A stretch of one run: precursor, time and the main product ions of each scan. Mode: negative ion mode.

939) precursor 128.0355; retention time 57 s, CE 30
mz = [128.0361]
intensity = [100]

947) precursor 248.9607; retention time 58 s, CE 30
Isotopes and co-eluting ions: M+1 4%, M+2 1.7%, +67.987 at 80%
mz = [75.4788,112.9862,129.7221]
intensity = [33,100,35]

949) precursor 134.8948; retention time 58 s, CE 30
mz = [91.9364,134.8954]
intensity = [8,100]

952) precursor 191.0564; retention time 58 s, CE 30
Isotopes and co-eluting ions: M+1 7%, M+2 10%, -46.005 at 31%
mz = [49.7982,53.2162,65.5426,89.6763,91.0421,104.2071,109.3704,121.3232,177.0923,191.0581]
intensity = [68,63,78,84,74,73,75,74,66,100]

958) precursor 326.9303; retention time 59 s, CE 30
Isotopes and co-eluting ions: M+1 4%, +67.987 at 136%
mz = [146.3240,190.9561,247.0143]
intensity = [23,100,27]

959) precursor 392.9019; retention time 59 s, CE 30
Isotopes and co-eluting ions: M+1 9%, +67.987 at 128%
mz = [60.5370,65.7416,95.4716,256.9281]
intensity = [28,31,32,100]

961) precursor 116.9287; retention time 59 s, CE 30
mz = [73.0296,99.9260,116.9287]
intensity = [3,2,100]

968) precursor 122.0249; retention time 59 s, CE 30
mz = [105.6682,122.0250]
intensity = [15,100]

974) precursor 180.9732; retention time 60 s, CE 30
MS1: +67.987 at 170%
mz = [58.4786,69.7863,84.3241,99.3058,120.0326,156.6132]
intensity = [78,80,74,89,100,89]

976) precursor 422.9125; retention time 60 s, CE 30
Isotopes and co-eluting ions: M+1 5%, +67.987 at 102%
mz = [103.0524,112.9863,218.9231,218.9500,286.9367]
intensity = [2,9,5,100,17]

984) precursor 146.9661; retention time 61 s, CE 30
mz = [54.9293,61.9884,85.9409,102.9616]
intensity = [22,100,24,20]

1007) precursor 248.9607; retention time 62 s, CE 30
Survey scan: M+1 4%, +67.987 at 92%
mz = [51.6979,52.5903,98.3195,108.0536,109.9248,112.9859,131.2952,202.6778]
intensity = [46,46,67,46,45,100,45,48]

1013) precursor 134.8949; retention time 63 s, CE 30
mz = [48.6350,62.7024,62.7062,106.8384,134.8949]
intensity = [6,6,6,6,100]

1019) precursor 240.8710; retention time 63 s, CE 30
mz = [52.9329,85.3862,91.3871,93.3447,96.7972,115.2516,127.8116,173.0460,217.3035,240.8717]
intensity = [36,27,29,31,35,34,31,44,34,100]

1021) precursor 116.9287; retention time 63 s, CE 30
mz = [73.0296,99.9259,116.9288]
intensity = [3,2,100]

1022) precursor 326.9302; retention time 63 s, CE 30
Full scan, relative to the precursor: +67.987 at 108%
mz = [54.2689,55.3755,69.9288,190.9559,272.8055]
intensity = [34,38,39,100,41]

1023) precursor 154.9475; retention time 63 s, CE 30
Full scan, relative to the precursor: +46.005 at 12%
mz = [51.5750,51.9577,56.0908,57.8479,63.4911,67.8608,90.9955,154.9480]
intensity = [22,23,22,24,21,27,26,100]

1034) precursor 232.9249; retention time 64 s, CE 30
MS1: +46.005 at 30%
mz = [53.7400,69.5282,114.3190,164.8158,214.9138,232.9252]
intensity = [30,29,31,31,45,100]

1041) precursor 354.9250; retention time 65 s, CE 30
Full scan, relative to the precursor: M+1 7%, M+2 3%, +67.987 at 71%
mz = [112.9857,218.9500,218.9756,290.9961]
intensity = [32,100,7,5]

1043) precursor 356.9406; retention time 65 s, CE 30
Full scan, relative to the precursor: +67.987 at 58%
mz = [50.9552,65.0713,71.0732,112.9863]
intensity = [51,42,50,100]

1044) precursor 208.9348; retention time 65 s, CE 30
mz = [55.8956,69.8310,84.9211,94.6418,133.0014]
intensity = [76,73,90,99,100]

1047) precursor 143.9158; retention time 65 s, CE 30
mz = [48.0428,95.0700,99.9260,143.9156]
intensity = [18,20,100,33]

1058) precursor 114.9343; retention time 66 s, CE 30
mz = [114.9340]
intensity = [100]

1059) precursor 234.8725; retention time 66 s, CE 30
mz = [84.1043,140.1297,197.1688,234.8729]
intensity = [32,31,38,100]

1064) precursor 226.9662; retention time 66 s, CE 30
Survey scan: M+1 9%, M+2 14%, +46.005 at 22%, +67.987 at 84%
mz = [51.6584,69.6221,77.8616,130.9844,158.9788]
intensity = [49,44,45,65,100]

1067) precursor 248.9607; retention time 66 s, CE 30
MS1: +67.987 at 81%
mz = [50.2855,53.4026,59.2004,61.8540,78.0554,84.5749,103.1558,131.1650]
intensity = [98,82,91,85,100,82,88,78]

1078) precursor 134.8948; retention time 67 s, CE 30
mz = [42.0279,73.0994,112.8991,134.8951]
intensity = [7,7,7,100]

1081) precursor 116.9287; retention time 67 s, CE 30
mz = [73.0297,99.9259,116.9288]
intensity = [3,2,100]

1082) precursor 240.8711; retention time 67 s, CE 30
mz = [57.0826,69.8998,69.9702,240.8711]
intensity = [21,18,18,100]

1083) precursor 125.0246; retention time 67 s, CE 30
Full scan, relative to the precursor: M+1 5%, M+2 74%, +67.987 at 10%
mz = [81.0350,125.0249]
intensity = [100,61]

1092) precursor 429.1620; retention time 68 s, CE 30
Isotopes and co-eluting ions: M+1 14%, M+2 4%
mz = [57.8286,59.3239,67.3499,251.1164]
intensity = [68,60,57,100]

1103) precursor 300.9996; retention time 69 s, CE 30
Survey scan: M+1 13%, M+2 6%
mz = [54.9398,55.9618,99.0092,224.1270,300.9963]
intensity = [21,21,92,20,100]

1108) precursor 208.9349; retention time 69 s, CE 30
mz = [48.3711,64.8915,79.7227,164.6753]
intensity = [100,91,93,90]

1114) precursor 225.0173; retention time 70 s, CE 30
mz = [57.5420,73.4151,87.7814,104.8490,170.3920,178.5173]
intensity = [100,96,90,97,100,95]

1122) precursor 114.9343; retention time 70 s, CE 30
mz = [40.3085,65.3160,114.9344]
intensity = [9,9,100]

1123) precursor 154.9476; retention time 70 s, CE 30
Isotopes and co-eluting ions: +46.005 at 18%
mz = [56.6078,62.3892,98.7864,154.9475]
intensity = [40,34,31,100]

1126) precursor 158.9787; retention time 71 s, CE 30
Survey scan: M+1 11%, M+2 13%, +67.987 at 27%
mz = [44.9983,86.9941,102.9889,114.9889,115.0403,130.9839,158.9790]
intensity = [10,2,20,7,2,100,5]

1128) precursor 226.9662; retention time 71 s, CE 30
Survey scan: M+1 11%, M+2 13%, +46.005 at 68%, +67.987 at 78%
mz = [66.2282,95.7690,158.9779]
intensity = [64,69,100]

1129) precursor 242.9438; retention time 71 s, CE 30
mz = [54.0172,146.9609,154.1615,174.9569]
intensity = [43,55,49,100]

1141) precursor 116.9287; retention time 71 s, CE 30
mz = [73.0296,99.9260,116.9288]
intensity = [2,2,100]

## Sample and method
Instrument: Thermo Orbitrap Exploris 120
Method: negative ion mode
Treatment: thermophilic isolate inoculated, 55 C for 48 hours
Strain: isolate ER1
Material: sterilized milk culture
Group: thermophile
Sample: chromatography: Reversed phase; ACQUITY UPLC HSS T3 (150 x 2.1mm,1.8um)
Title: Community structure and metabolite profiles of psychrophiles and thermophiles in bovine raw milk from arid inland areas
